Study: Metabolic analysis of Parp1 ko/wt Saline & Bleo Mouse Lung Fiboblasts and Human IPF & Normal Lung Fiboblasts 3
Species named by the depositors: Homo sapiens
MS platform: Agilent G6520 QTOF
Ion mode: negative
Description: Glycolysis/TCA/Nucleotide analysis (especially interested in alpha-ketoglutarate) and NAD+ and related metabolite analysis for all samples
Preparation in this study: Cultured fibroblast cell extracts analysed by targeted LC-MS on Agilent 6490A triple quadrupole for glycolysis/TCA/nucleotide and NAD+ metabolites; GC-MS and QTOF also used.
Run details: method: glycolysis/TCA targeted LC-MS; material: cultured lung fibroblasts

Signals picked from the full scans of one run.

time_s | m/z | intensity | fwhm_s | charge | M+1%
32 | 805.985 | 1.7e5 | 5 | 1 | 17
32 | 1040.037 | 6.4e4 | 5 | 1 | 27
32 | 940.000 | 2.1e4 | 5 | 1 | 20
32 | 896.014 | 1.3e4 | 4 | 1 | 8
95 | 679.514 | 5.9e3 | 12 | - | -
96 | 703.549 | 1.5e4 | 8 | 1 | 50
96 | 675.513 | 5.7e3 | 7 | 1 | 48
96 | 651.507 | 4.9e3 | 9 | 1 | 38
96 | 701.532 | 4.6e3 | 8 | 1 | 43
96 | 653.528 | 4.5e3 | 8 | - | -
97 | 239.059 | 1.2e4 | 9 | 1 | 22
97 | 165.040 | 1.1e4 | 9 | - | -
97 | 313.077 | 9.1e3 | 10 | 1 | 29
97 | 223.027 | 9.0e3 | 11 | 1 | 21
97 | 699.518 | 3.9e3 | 8 | 1 | 54
98 | 572.479 | 1.6e4 | 6 | 1 | 40
98 | 586.495 | 4.8e3 | 8 | 1 | 39
98 | 680.560 | 4.4e3 | 6 | - | -
99 | 682.581 | 4.4e3 | 10 | - | -
100 | 437.289 | 1.2e4 | 7 | 1 | 31
100 | 479.219 | 9.8e3 | 6 | 1 | 31
100 | 415.304 | 7.1e3 | 7 | 1 | 27
100 | 461.290 | 4.4e3 | 6 | 1 | 33
101 | 389.289 | 3.3e3 | 8 | - | -
108 | 841.569 | 3.2e3 | 10 | - | -
112 | 580.356 | 5.5e3 | 33 | 1 | 32
113 | 530.300 | 1.5e4 | 11 | 1 | 26
113 | 480.305 | 3.3e3 | 16 | - | -
114 | 880.020 | 9.4e3 | 44 | - | -
114 | 556.325 | 7.1e3 | 16 | 1 | 32
114 | 578.339 | 4.3e3 | 34 | 1 | 44
115 | 554.343 | 3.1e4 | 14 | 1 | 32
115 | 602.343 | 3.5e3 | 34 | 1 | 38
117 | 582.375 | 1.7e4 | 21 | 1 | 31
117 | 391.263 | 3.9e3 | 30 | - | -
119 | 790.560 | 1.6e5 | 14 | 1 | 45
119 | 818.590 | 1.1e5 | 14 | 1 | 47
119 | 816.573 | 6.0e4 | 16 | 1 | 50
119 | 840.573 | 4.6e4 | 16 | 1 | 48
119 | 764.544 | 3.9e4 | 14 | 1 | 45
119 | 864.575 | 2.7e4 | 18 | 1 | 57
119 | 868.613 | 2.5e4 | 17 | - | -
119 | 866.588 | 1.6e4 | 16 | 1 | 50
119 | 788.545 | 8.1e3 | 17 | - | -
119 | 892.605 | 7.9e3 | 16 | 1 | 54
119 | 796.557 | 6.4e3 | 6 | 1 | 36
119 | 838.560 | 5.4e3 | 20 | 1 | 54
119 | 824.584 | 5.4e3 | 20 | 1 | 48
119 | 740.508 | 4.3e3 | 21 | 1 | 48
119 | 850.600 | 3.6e3 | 19 | 1 | 57
120 | 792.574 | 2.6e5 | 15 | 1 | 42
120 | 761.580 | 4.6e4 | 14 | 1 | 52
120 | 766.526 | 2.3e4 | 20 | 1 | 43
120 | 844.608 | 2.3e4 | 17 | - | -
120 | 846.629 | 2.0e4 | 17 | 1 | 52
120 | 776.570 | 1.2e4 | 17 | 1 | 59
120 | 804.590 | 5.4e3 | 19 | - | -
120 | 718.540 | 5.2e3 | 7 | 1 | 53
120 | 716.526 | 5.0e3 | 5 | - | -
120 | 894.618 | 4.7e3 | 17 | 1 | 48
120 | 739.530 | 3.2e3 | 15 | - | -
121 | 629.499 | 1.8e4 | 18 | 1 | 40
121 | 722.511 | 9.4e3 | 12 | 1 | 71
121 | 789.603 | 8.3e3 | 13 | - | -
121 | 601.468 | 7.0e3 | 4 | - | -
121 | 806.592 | 3.9e3 | 8 | - | -
122 | 746.513 | 1.1e4 | 11 | 1 | 57
122 | 603.473 | 1.1e4 | 18 | 1 | 42
122 | 748.528 | 8.5e3 | 13 | 1 | 51
122 | 774.544 | 7.1e3 | 12 | 1 | 55
122 | 738.520 | 4.0e3 | 15 | - | -
122 | 802.582 | 3.5e3 | 15 | 1 | 61
122 | 772.534 | 3.4e3 | 14 | 1 | 63
123 | 703.551 | 1.7e5 | 21 | - | -
123 | 596.525 | 1.2e5 | 23 | 1 | 40
123 | 653.536 | 7.0e4 | 20 | 1 | 47
123 | 610.541 | 4.8e4 | 23 | - | -
123 | 627.517 | 4.7e4 | 19 | 1 | 49
123 | 651.519 | 3.6e4 | 20 | - | -
123 | 675.517 | 3.3e4 | 21 | - | -
123 | 681.583 | 3.2e4 | 20 | - | -
123 | 871.691 | 2.7e4 | 16 | 1 | 53
123 | 701.535 | 2.7e4 | 22 | - | -
123 | 625.513 | 2.6e4 | 20 | 1 | 47
123 | 699.525 | 2.4e4 | 22 | - | -
123 | 624.555 | 2.0e4 | 22 | - | -
123 | 758.578 | 1.2e4 | 19 | 1 | 62
123 | 729.565 | 1.2e4 | 21 | 1 | 55
123 | 594.510 | 1.1e4 | 25 | 1 | 47
123 | 750.541 | 9.7e3 | 12 | 1 | 59
123 | 659.528 | 7.0e3 | 13 | - | -
123 | 725.533 | 7.0e3 | 22 | - | -
123 | 622.545 | 5.9e3 | 23 | - | -
123 | 726.554 | 4.9e3 | 21 | - | -
123 | 716.539 | 4.8e3 | 15 | - | -
123 | 673.499 | 4.5e3 | 22 | - | -
123 | 538.513 | 4.2e3 | 22 | - | -
123 | 689.545 | 4.0e3 | 21 | - | -
123 | 715.561 | 3.5e3 | 19 | - | -
123 | 688.570 | 3.4e3 | 9 | - | -
123 | 668.578 | 3.3e3 | 7 | - | -
124 | 704.589 | 9.1e4 | 22 | 1 | 48
124 | 678.596 | 2.4e4 | 20 | - | -
124 | 652.567 | 2.2e4 | 19 | - | -
124 | 870.686 | 1.6e4 | 15 | - | -
124 | 727.552 | 1.4e4 | 20 | 1 | 50
124 | 732.586 | 5.8e3 | 14 | - | -
124 | 387.275 | 4.2e3 | 26 | 1 | 32
125 | 722.662 | 1.3e4 | 22 | 1 | 54
125 | 618.580 | 5.7e3 | 23 | 1 | 47
126 | 611.543 | 2.1e4 | 23 | 1 | 28
126 | 676.526 | 1.5e4 | 22 | - | -
126 | 550.518 | 1.3e4 | 22 | 1 | 40
126 | 782.648 | 6.2e3 | 20 | 1 | 57
126 | 714.551 | 4.8e3 | 20 | - | -
126 | 465.319 | 4.6e3 | 26 | - | -
126 | 666.614 | 4.0e3 | 9 | - | -
126 | 734.661 | 3.5e3 | 21 | - | -
127 | 706.633 | 1.8e5 | 22 | 1 | 45
127 | 708.648 | 1.3e5 | 21 | 1 | 43
127 | 680.600 | 5.0e4 | 20 | - | -
127 | 648.627 | 3.1e4 | 22 | 1 | 43
127 | 415.304 | 3.0e4 | 25 | 1 | 27
127 | 536.503 | 2.9e4 | 22 | 1 | 39
127 | 644.596 | 1.7e4 | 23 | 1 | 50
127 | 700.537 | 1.4e4 | 22 | - | -
127 | 810.679 | 1.3e4 | 19 | 1 | 53
127 | 281.248 | 1.3e4 | 22 | 1 | 25
127 | 698.578 | 9.9e3 | 13 | - | -
127 | 620.596 | 9.5e3 | 21 | 1 | 44
127 | 692.620 | 9.1e3 | 23 | 1 | 54
127 | 731.580 | 8.4e3 | 21 | - | -
127 | 808.662 | 8.1e3 | 19 | 1 | 58
127 | 650.589 | 8.0e3 | 18 | - | -
127 | 439.301 | 7.4e3 | 27 | - | -
127 | 564.534 | 5.4e3 | 21 | 1 | 43
127 | 592.564 | 4.7e3 | 20 | 1 | 50
127 | 711.648 | 4.6e3 | 20 | - | -
127 | 662.635 | 4.6e3 | 16 | 1 | 54
127 | 826.649 | 4.5e3 | 16 | - | -
127 | 726.649 | 4.2e3 | 20 | - | -
127 | 253.216 | 4.2e3 | 27 | - | -
127 | 725.644 | 4.0e3 | 22 | - | -
127 | 649.498 | 3.6e3 | 23 | - | -
127 | 634.611 | 3.4e3 | 21 | 1 | 53
127 | 623.524 | 3.4e3 | 15 | - | -
127 | 828.649 | 3.3e3 | 16 | - | -
128 | 646.612 | 4.4e4 | 21 | 1 | 47
128 | 437.289 | 3.9e4 | 26 | 1 | 27
128 | 59.014 | 3.5e4 | 25 | 1 | 3
128 | 389.289 | 1.9e4 | 24 | 1 | 26
128 | 283.263 | 1.4e4 | 25 | 1 | 21
128 | 461.289 | 1.3e4 | 26 | 1 | 31
128 | 413.286 | 1.3e4 | 20 | 1 | 23
128 | 694.633 | 1.2e4 | 22 | 1 | 53
128 | 303.232 | 9.2e3 | 22 | 1 | 23
128 | 285.221 | 9.1e3 | 18 | 1 | 25
128 | 417.318 | 8.2e3 | 25 | 1 | 34
128 | 724.649 | 7.9e3 | 23 | - | -
128 | 463.304 | 6.0e3 | 25 | 1 | 39
128 | 552.504 | 3.5e3 | 23 | - | -
128 | 582.513 | 3.2e3 | 24 | - | -
129 | 255.232 | 3.0e4 | 24 | 1 | 18
129 | 279.232 | 6.1e3 | 20 | - | -
129 | 664.620 | 5.3e3 | 22 | - | -
129 | 534.488 | 3.5e3 | 23 | - | -
135 | 429.371 | 5.4e3 | 23 | - | -
138 | 473.216 | 8.1e3 | 23 | 1 | 37
139 | 193.071 | 3.3e3 | 25 | - | -
139 | 443.243 | 3.3e3 | 23 | - | -
140 | 445.186 | 2.1e4 | 23 | 1 | 28
140 | 297.047 | 5.2e3 | 27 | - | -
140 | 253.092 | 4.8e3 | 25 | - | -
140 | 149.009 | 4.4e3 | 27 | - | -
140 | 239.156 | 3.5e3 | 23 | - | -
141 | 239.059 | 2.7e4 | 26 | 1 | 23
142 | 165.040 | 2.1e4 | 27 | 1 | 15
142 | 313.077 | 1.8e4 | 28 | 1 | 31
142 | 91.022 | 4.3e3 | 26 | - | -
143 | 223.028 | 2.0e4 | 27 | 1 | 22
143 | 174.016 | 1.0e4 | 26 | - | -
144 | 123.044 | 6.1e4 | 10 | 1 | 8
144 | 121.030 | 2.8e4 | 11 | 1 | 10
144 | 199.076 | 1.4e4 | 8 | 1 | 16
145 | 681.552 | 1.8e4 | 9 | - | -
145 | 670.588 | 6.3e3 | 32 | 1 | 49
145 | 699.613 | 4.1e3 | 7 | - | -
146 | 682.588 | 8.1e4 | 32 | 1 | 46
146 | 684.600 | 7.1e4 | 14 | 1 | 43
146 | 680.567 | 3.3e4 | 10 | - | -
146 | 679.507 | 2.7e4 | 11 | - | -
146 | 586.496 | 2.4e4 | 12 | 1 | 40
146 | 656.568 | 1.9e4 | 31 | - | -
146 | 657.558 | 9.4e3 | 28 | - | -
146 | 687.596 | 8.7e3 | 26 | 1 | 33
146 | 658.569 | 7.2e3 | 30 | - | -
146 | 655.530 | 6.5e3 | 10 | - | -
146 | 630.514 | 5.8e3 | 26 | - | -
146 | 700.604 | 5.6e3 | 14 | - | -
146 | 677.489 | 5.5e3 | 11 | - | -
